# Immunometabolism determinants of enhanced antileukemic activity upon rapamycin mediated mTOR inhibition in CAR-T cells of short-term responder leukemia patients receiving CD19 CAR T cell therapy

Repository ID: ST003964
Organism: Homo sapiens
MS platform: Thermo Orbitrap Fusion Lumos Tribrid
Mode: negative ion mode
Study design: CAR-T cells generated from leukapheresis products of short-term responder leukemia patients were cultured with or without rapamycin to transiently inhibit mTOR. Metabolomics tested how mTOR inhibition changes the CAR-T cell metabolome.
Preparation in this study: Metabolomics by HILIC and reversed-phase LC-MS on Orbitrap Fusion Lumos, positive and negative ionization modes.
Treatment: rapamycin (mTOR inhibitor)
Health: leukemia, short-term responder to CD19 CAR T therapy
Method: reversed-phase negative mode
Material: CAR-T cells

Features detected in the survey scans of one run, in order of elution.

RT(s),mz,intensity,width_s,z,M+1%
63,246.9449,5.6e5,6,-,-
63,1112.7322,5.2e5,4,-,-
63,859.3032,5.0e5,3,2,129
63,1070.7523,4.8e5,3,-,-
63,825.3097,4.5e5,3,-,-
63,927.2910,4.2e5,3,2,150
63,1036.7568,4.1e5,3,-,-
63,995.2783,3.9e5,3,2,132
63,757.3228,3.7e5,4,-,-
63,1029.2724,3.7e5,4,2,167
63,638.8187,3.5e5,3,-,-
63,791.3161,3.5e5,3,-,-
63,961.2843,3.5e5,4,-,-
63,893.2965,3.4e5,4,-,-
63,1104.7451,3.4e5,4,-,-
63,1180.7204,3.3e5,3,-,-
63,1063.2654,3.1e5,3,2,124
63,639.3675,3.0e5,4,2,90
63,196.9470,2.9e5,4,-,-
63,280.9081,2.9e5,3,-,-
63,1136.7570,2.8e5,4,-,-
63,1402.6973,2.8e5,2,-,-
63,380.9041,2.7e5,5,-,-
63,1334.7105,2.7e5,3,-,-
63,418.8826,2.6e5,4,-,-
63,586.8822,2.3e5,5,-,-
63,662.8303,2.1e5,7,-,-
63,1248.7068,2.1e5,3,-,-
64,900.7822,6.9e5,3,-,-
64,866.7890,6.8e5,3,1,53
64,730.8155,5.1e5,4,-,-
64,764.8074,4.9e5,3,-,-
64,500.8449,4.7e5,4,-,-
64,788.7686,3.8e5,3,-,-
64,910.7686,3.4e5,3,-,-
64,681.3480,2.8e5,3,-,-
65,948.9127,6.7e5,3,-,-
65,880.9255,6.2e5,3,-,-
65,676.9638,6.0e5,3,-,-
65,608.9765,3.9e5,3,-,-
